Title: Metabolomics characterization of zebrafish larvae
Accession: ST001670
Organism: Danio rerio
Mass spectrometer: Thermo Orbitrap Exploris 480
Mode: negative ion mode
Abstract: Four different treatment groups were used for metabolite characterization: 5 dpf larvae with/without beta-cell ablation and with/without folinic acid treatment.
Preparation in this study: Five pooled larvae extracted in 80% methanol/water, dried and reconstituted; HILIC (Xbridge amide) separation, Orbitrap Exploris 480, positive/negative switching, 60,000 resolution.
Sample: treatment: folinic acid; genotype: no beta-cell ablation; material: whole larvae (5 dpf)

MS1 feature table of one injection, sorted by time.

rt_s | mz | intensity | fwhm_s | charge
235 | 277.060 | 1.9e5 | 26 | -
235 | 210.932 | 1.8e5 | 8 | -
235 | 221.081 | 1.7e5 | 26 | -
235 | 272.026 | 1.6e5 | 10 | -
235 | 232.048 | 1.5e5 | 10 | -
235 | 185.004 | 1.5e5 | 25 | -
235 | 343.072 | 1.5e5 | 5 | -
235 | 300.040 | 1.5e5 | 6 | -
235 | 243.028 | 1.3e5 | 31 | -
235 | 177.860 | 1.2e5 | 24 | -
235 | 208.061 | 1.2e5 | 18 | -
235 | 476.278 | 1.1e5 | 8 | -
235 | 177.023 | 1.1e5 | 12 | -
235 | 180.067 | 1.1e5 | 17 | -
235 | 210.077 | 1.0e5 | 9 | -
235 | 176.859 | 1.0e5 | 24 | -
235 | 254.045 | 1.0e5 | 27 | -
235 | 344.907 | 1.0e5 | 5 | -
235 | 286.003 | 9.7e4 | 8 | -
235 | 182.862 | 9.6e4 | 20 | -
235 | 196.029 | 9.1e4 | 5 | -
235 | 516.286 | 8.5e4 | 8 | -
235 | 236.953 | 8.1e4 | 5 | -
235 | 338.908 | 8.1e4 | 5 | -
235 | 178.087 | 8.0e4 | 8 | -
235 | 342.906 | 7.7e4 | 6 | -
235 | 291.018 | 7.0e4 | 5 | -
235 | 250.982 | 7.0e4 | 4 | -
235 | 224.999 | 6.8e4 | 12 | -
235 | 498.262 | 6.7e4 | 16 | -
235 | 223.798 | 5.9e4 | 8 | -
235 | 247.119 | 5.6e4 | 14 | -
235 | 139.004 | 5.5e4 | 4 | -
235 | 197.046 | 5.4e4 | 18 | -
235 | 223.074 | 5.3e4 | 14 | -
235 | 275.104 | 5.0e4 | 5 | -
235 | 124.991 | 5.7e5 | 3 | -
235 | 152.002 | 3.7e5 | 10 | -
235 | 192.067 | 2.1e5 | 11 | -
235 | 466.294 | 2.1e5 | 8 | -
235 | 494.325 | 2.0e5 | 7 | 1
235 | 328.045 | 1.3e5 | 22 | -
235 | 115.004 | 1.1e5 | 25 | -
235 | 205.035 | 7.7e4 | 8 | -
235 | 241.012 | 7.3e4 | 8 | -
235 | 640.411 | 7.2e4 | 3 | -
235 | 502.271 | 7.0e4 | 8 | -
235 | 302.066 | 6.4e4 | 4 | -
235 | 190.039 | 5.9e4 | 17 | -
235 | 193.035 | 5.3e4 | 30 | -
235 | 195.044 | 4.9e4 | 5 | -
236 | 338.088 | 6.1e4 | 18 | -
236 | 87.020 | 5.7e4 | 11 | -
236 | 173.046 | 5.6e4 | 14 | -
236 | 152.047 | 5.0e4 | 13 | -
237 | 111.020 | 2.8e5 | 20 | -
237 | 120.032 | 2.6e5 | 16 | -
237 | 93.021 | 1.3e5 | 6 | -
237 | 103.015 | 1.3e5 | 11 | -
237 | 237.017 | 1.2e5 | 13 | -
237 | 251.081 | 1.1e5 | 8 | -
237 | 112.999 | 9.9e4 | 10 | -
237 | 176.028 | 6.1e4 | 15 | -
237 | 259.057 | 5.9e4 | 11 | -
237 | 121.016 | 5.4e4 | 14 | -
237 | 441.080 | 1.6e5 | 10 | -
237 | 116.024 | 1.5e5 | 19 | -
237 | 132.900 | 1.5e5 | 12 | -
237 | 461.114 | 8.3e4 | 11 | -
237 | 357.102 | 7.8e4 | 8 | -
237 | 212.066 | 7.2e4 | 10 | -
237 | 329.054 | 5.9e4 | 5 | -
237 | 467.297 | 5.9e4 | 8 | -
237 | 269.060 | 5.7e4 | 9 | -
237 | 538.268 | 4.8e4 | 7 | -
238 | 273.128 | 3.0e5 | 16 | 1
238 | 277.096 | 2.6e5 | 20 | -
238 | 508.341 | 2.4e5 | 8 | 1
238 | 203.056 | 1.4e5 | 9 | -
238 | 279.093 | 1.4e5 | 18 | -
238 | 199.011 | 1.4e5 | 17 | -
238 | 137.036 | 1.0e5 | 8 | -
238 | 862.513 | 9.4e4 | 3 | -
238 | 443.078 | 8.3e4 | 8 | -
238 | 168.037 | 7.1e4 | 14 | -
238 | 352.013 | 6.2e4 | 8 | -
238 | 249.063 | 5.7e4 | 11 | -
238 | 167.035 | 5.6e4 | 21 | -
238 | 127.897 | 5.5e4 | 7 | -
238 | 438.104 | 5.5e4 | 8 | -
238 | 158.893 | 4.9e4 | 17 | -
239 | 202.066 | 5.4e4 | 23 | -
239 | 255.028 | 3.5e5 | 34 | -
239 | 893.545 | 2.6e5 | 15 | 1
239 | 186.114 | 2.1e5 | 19 | 1
239 | 470.130 | 7.4e4 | 8 | -
240 | 154.026 | 4.1e5 | 11 | 1
240 | 153.086 | 3.1e5 | 55 | -
240 | 85.029 | 2.8e5 | 3 | -
240 | 210.044 | 2.0e5 | 14 | -
240 | 138.067 | 1.6e5 | 49 | -
240 | 257.025 | 1.4e5 | 32 | -
240 | 155.866 | 1.4e5 | 10 | -
240 | 373.078 | 1.2e5 | 14 | -
240 | 475.172 | 6.6e4 | 4 | -
240 | 222.063 | 6.4e4 | 20 | -
240 | 201.077 | 6.2e4 | 25 | -
240 | 440.120 | 5.3e4 | 10 | -
241 | 88.004 | 4.8e5 | 36 | -
241 | 162.023 | 1.7e5 | 16 | -
241 | 95.025 | 2.6e5 | 5 | -
241 | 153.869 | 2.1e5 | 12 | -
241 | 115.040 | 1.7e5 | 18 | -
241 | 183.016 | 1.1e5 | 16 | -
241 | 165.099 | 7.1e4 | 18 | -
241 | 341.051 | 5.9e4 | 11 | -
243 | 280.036 | 6.5e4 | 12 | -
243 | 438.299 | 5.0e4 | 7 | -
244 | 166.103 | 5.6e5 | 16 | -
244 | 166.051 | 2.3e5 | 15 | -
244 | 102.957 | 5.0e4 | 21 | -
245 | 102.010 | 2.4e5 | 47 | -
245 | 113.024 | 1.2e5 | 32 | -
245 | 896.544 | 1.0e5 | 18 | 1
245 | 158.082 | 6.4e4 | 13 | -
245 | 202.091 | 6.0e4 | 5 | -
246 | 104.025 | 3.5e5 | 46 | -
246 | 79.030 | 5.2e5 | 10 | 1
246 | 141.020 | 1.4e5 | 21 | -
246 | 829.607 | 7.1e4 | 27 | -
246 | 156.895 | 6.1e4 | 78 | -
247 | 101.024 | 2.5e5 | 6 | -
247 | 85.030 | 2.3e5 | 8 | -
248 | 286.912 | 7.3e4 | 3 | -
248 | 210.932 | 6.7e4 | 8 | -
249 | 101.024 | 2.7e5 | 8 | -
249 | 131.010 | 6.0e4 | 13 | -
250 | 242.123 | 1.8e5 | 25 | -
251 | 79.030 | 4.4e5 | 10 | -
251 | 263.044 | 1.2e5 | 16 | -
251 | 265.041 | 4.9e4 | 16 | -
252 | 103.015 | 1.1e5 | 16 | -
252 | 106.041 | 1.3e5 | 79 | -
253 | 193.086 | 2.5e5 | 27 | -
253 | 94.981 | 5.7e4 | 26 | -
254 | 85.030 | 2.2e5 | 5 | -
254 | 277.086 | 1.3e5 | 27 | -
254 | 171.030 | 9.5e4 | 42 | -
254 | 202.091 | 5.7e4 | 14 | -
254 | 159.030 | 1.1e5 | 34 | -
255 | 240.871 | 6.1e4 | 3 | -
257 | 101.024 | 2.3e5 | 8 | -
257 | 187.061 | 6.4e4 | 21 | -
257 | 869.545 | 5.4e4 | 28 | -
258 | 244.046 | 8.8e4 | 21 | -
259 | 128.010 | 1.2e5 | 12 | -
259 | 201.027 | 8.6e4 | 16 | -
259 | 227.067 | 6.2e4 | 21 | -
260 | 99.009 | 3.0e5 | 3 | -
261 | 79.030 | 5.2e5 | 17 | -
261 | 219.051 | 2.0e5 | 39 | 1
261 | 194.906 | 2.0e5 | 3 | -
261 | 232.925 | 1.2e5 | 9 | -
261 | 105.038 | 9.8e4 | 52 | -
261 | 174.964 | 6.5e4 | 23 | -
261 | 244.985 | 5.4e4 | 85 | -
261 | 202.116 | 4.8e4 | 14 | -
262 | 266.015 | 6.1e4 | 23 | -
263 | 187.024 | 2.5e5 | 59 | -
263 | 146.025 | 8.8e4 | 33 | -
263 | 298.042 | 5.9e4 | 22 | -
263 | 421.082 | 4.9e4 | 17 | -
263 | 270.040 | 5.2e5 | 12 | 1
263 | 201.113 | 3.5e5 | 22 | -
263 | 297.059 | 2.8e5 | 18 | 1
263 | 332.058 | 2.3e5 | 18 | 1
263 | 201.040 | 2.0e5 | 31 | -
263 | 153.992 | 1.8e5 | 61 | -
263 | 352.043 | 1.7e5 | 16 | -
263 | 635.195 | 1.3e5 | 8 | 1
263 | 227.202 | 7.1e4 | 7 | -
263 | 239.060 | 6.9e4 | 17 | -
263 | 389.054 | 6.8e4 | 22 | -
263 | 575.174 | 5.3e4 | 11 | -
263 | 822.533 | 5.1e4 | 5 | -
264 | 469.134 | 5.8e5 | 10 | 1
264 | 420.098 | 3.6e5 | 5 | 1
264 | 281.249 | 3.6e5 | 18 | -
264 | 235.060 | 3.4e5 | 14 | -
264 | 255.233 | 2.8e5 | 22 | -
264 | 172.958 | 2.7e5 | 4 | -
264 | 165.041 | 2.1e5 | 16 | -
264 | 293.176 | 1.8e5 | 31 | -
264 | 243.034 | 1.7e5 | 16 | -
264 | 194.906 | 1.5e5 | 3 | -
264 | 215.073 | 1.1e5 | 5 | -
264 | 223.798 | 1.0e5 | 5 | -
264 | 313.079 | 9.0e4 | 19 | -
264 | 480.119 | 8.6e4 | 10 | -
264 | 158.939 | 8.1e4 | 5 | -
